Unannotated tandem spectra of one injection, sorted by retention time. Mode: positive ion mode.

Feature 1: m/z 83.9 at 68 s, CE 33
82.9 1
83.8 100

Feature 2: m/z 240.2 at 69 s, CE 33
197.1 100
198.1 13
211.2 11
223.1 4

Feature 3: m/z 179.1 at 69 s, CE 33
122.0 10
130.0 5
148.1 100
149.0 9
150.0 5
162.0 5

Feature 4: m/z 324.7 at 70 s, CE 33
100.0 9
162.5 18
163.1 100
181.6 7
189.5 7
191.8 10
201.2 9
235.8 7
244.6 9
268.3 37
269.1 8
278.1 14
278.9 19
279.6 24
282.6 10
288.8 11
292.1 9
296.3 22
306.2 71
307.3 80
308.2 8
315.8 11

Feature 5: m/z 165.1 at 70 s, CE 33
83.9 5
85.0 6
106.0 20
107.0 42
120.9 10
130.9 10
131.9 17
133.0 100
134.0 5

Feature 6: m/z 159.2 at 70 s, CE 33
118.1 2
128.0 1
129.9 4
131.0 2
132.1 2
141.9 9
144.2 3
159.1 100

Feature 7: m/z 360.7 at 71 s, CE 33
130.0 9
161.3 20
162.1 50
163.2 100
164.2 19
199.1 14
213.3 17
219.2 10
240.3 9
245.1 11
313.4 12
314.3 18
315.2 24
316.1 10
324.0 18
325.0 34
327.8 12
332.7 13
341.5 53
342.2 72
343.3 36
350.8 19

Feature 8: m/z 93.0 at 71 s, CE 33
74.7 3
92.9 100

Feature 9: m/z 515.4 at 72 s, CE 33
258.1 9
284.3 17
285.4 3
295.3 3
297.4 12
298.4 5
341.3 100
342.4 19
432.3 45
433.4 10
458.3 69
459.4 17
469.4 21
470.5 5
472.4 17
473.4 4
484.4 4
497.3 20
498.4 5

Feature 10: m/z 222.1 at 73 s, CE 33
113.0 9
169.0 9
186.9 100
204.0 12
204.8 14

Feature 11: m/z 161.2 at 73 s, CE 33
104.1 2
115.1 1
119.0 2
120.0 4
129.9 3
131.1 4
132.1 17
133.1 11
134.2 2
141.7 4
145.0 1
146.1 1
161.0 100

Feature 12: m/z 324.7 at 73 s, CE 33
100.1 6
112.8 5
119.9 12
163.2 100
192.2 10
221.4 5
223.2 6
233.1 6
276.2 5
277.8 15
278.9 11
280.2 9
286.4 6
289.2 8
292.0 78
293.1 6
296.0 7
302.3 7
305.6 24
306.5 47
307.3 65
316.9 6

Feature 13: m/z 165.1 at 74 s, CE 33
83.9 5
84.9 7
106.0 19
107.0 41
120.9 10
131.0 11
132.0 16
132.9 100
134.0 5

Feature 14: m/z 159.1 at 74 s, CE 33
117.9 5
131.9 1
140.9 1
141.9 1
144.1 1
159.0 100

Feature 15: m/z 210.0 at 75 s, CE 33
175.0 6
177.8 16
192.9 100

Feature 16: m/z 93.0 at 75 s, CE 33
64.9 1
73.9 2
74.9 36
75.8 2
92.9 100

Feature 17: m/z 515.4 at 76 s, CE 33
341.3 12
432.3 10
458.4 12
459.4 3
469.4 100
470.5 26
472.4 4
497.3 9

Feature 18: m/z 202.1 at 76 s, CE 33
61.8 7
101.9 100
146.0 9

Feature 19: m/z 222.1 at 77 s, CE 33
112.9 9
168.9 12
186.8 100
204.1 11
204.9 15

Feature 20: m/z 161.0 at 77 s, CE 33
100.1 1
117.9 5
119.0 1
130.0 1
131.9 1
133.0 1
143.1 1
144.2 1
146.1 1
159.1 1
161.0 100

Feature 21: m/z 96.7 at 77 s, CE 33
69.0 1
96.9 100

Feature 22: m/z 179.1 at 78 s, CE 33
119.9 4
129.9 6
132.0 100
133.0 7
148.0 12
160.9 5
161.9 5

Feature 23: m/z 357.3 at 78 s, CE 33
132.1 5
179.2 100

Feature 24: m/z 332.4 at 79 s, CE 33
152.1 6
170.0 8
314.2 100
315.3 13

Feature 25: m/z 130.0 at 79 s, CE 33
83.9 100
129.9 66

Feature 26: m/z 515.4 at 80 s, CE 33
258.2 5
284.1 10
295.3 12
297.3 5
298.4 4
341.2 44
342.3 7
432.2 51
433.3 12
446.4 5
458.2 100
459.4 22
469.4 6
472.3 31
473.3 8
484.4 7
497.4 19
498.5 4

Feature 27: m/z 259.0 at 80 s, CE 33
130.0 100

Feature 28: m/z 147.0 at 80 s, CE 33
100.9 5
105.8 57
114.9 3
117.9 3
118.9 59
128.0 10
129.0 25
130.1 95
147.0 100

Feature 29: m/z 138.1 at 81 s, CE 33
120.9 100

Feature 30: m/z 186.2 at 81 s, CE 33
140.0 23
169.0 100

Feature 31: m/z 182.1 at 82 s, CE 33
136.0 25
165.0 100

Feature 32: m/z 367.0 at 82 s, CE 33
136.1 4
140.0 4
165.1 11
169.0 11
182.0 91
185.9 100

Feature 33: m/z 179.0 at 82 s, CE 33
120.0 4
130.0 6
131.9 100
133.0 9
148.1 7
161.0 7
162.0 5

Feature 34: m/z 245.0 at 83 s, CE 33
112.9 100

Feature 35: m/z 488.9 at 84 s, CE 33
245.0 100
472.5 30

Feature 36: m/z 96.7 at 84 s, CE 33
95.9 61
96.9 100

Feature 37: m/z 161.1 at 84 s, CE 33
105.9 4
106.9 27
129.9 4
132.0 7
143.9 100
161.1 9

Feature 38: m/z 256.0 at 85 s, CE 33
239.0 100

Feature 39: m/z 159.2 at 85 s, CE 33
102.0 1
118.0 4
129.9 1
131.0 1
131.9 2
140.0 3
140.9 3
142.0 1
144.1 1
159.1 100

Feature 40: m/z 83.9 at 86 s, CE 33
84.0 100

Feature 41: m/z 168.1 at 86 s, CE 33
121.0 3
122.0 3
125.8 53
135.0 6
149.0 5
150.2 11
151.0 100
152.0 5
168.0 3

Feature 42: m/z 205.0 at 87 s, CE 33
148.9 5
169.1 4
170.1 9
186.1 15
187.2 43
188.1 100

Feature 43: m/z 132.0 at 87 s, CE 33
85.9 100

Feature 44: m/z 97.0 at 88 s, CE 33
79.0 1
96.7 100

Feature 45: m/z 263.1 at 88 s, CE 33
85.9 6
132.0 100
173.0 10
187.1 11
215.9 21
217.0 6
231.0 26
245.2 4
248.9 9

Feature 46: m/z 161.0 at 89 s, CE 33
106.0 5
107.0 26
130.0 4
132.1 6
143.1 4
144.0 100
161.1 7

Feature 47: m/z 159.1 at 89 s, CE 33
102.1 1
112.0 1
114.0 1
117.0 1
118.0 4
127.0 1
130.1 1
131.0 1
132.1 2
140.0 3
141.0 5
142.1 5
144.0 1
158.9 100

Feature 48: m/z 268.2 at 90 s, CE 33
136.0 100
137.0 3
149.9 14

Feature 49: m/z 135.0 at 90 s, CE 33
88.9 100
135.0 3

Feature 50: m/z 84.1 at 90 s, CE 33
82.9 2
83.9 100

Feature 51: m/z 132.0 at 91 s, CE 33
85.9 100
132.0 4

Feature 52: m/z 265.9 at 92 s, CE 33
85.9 6
132.0 94
134.2 10
135.0 100
149.7 5
176.1 41
188.0 5
190.1 36
206.2 5
217.7 6
219.1 9
220.1 11
221.2 8
233.5 15
234.1 40
237.1 7
238.1 5
247.2 36
248.3 10
249.2 12
251.1 7
252.1 14

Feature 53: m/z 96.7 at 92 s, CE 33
95.9 100
97.0 63

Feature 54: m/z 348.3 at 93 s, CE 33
119.0 3
136.0 100
137.0 5
152.1 3
185.1 3
213.0 11
268.1 4
312.6 4
329.5 5
330.2 30
331.2 5

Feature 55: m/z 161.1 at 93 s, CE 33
106.1 6
107.0 25
130.0 5
132.0 8
143.2 4
144.0 100
161.1 10

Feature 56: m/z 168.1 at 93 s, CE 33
151.0 100

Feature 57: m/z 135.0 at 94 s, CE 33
88.9 100
134.9 6

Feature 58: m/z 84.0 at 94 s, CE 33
83.9 100

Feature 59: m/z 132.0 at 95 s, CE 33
85.8 100
132.0 41

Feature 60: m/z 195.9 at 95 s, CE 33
163.1 9
164.0 100
177.1 4
178.1 4
179.1 3
181.7 5

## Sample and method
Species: Nicotiana tabacum
Run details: strain: White Burley; material: leaf; method: LC-MS positive ion mode, Thermo LTQ
Data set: M-CMV infected Nicotiana tabacum
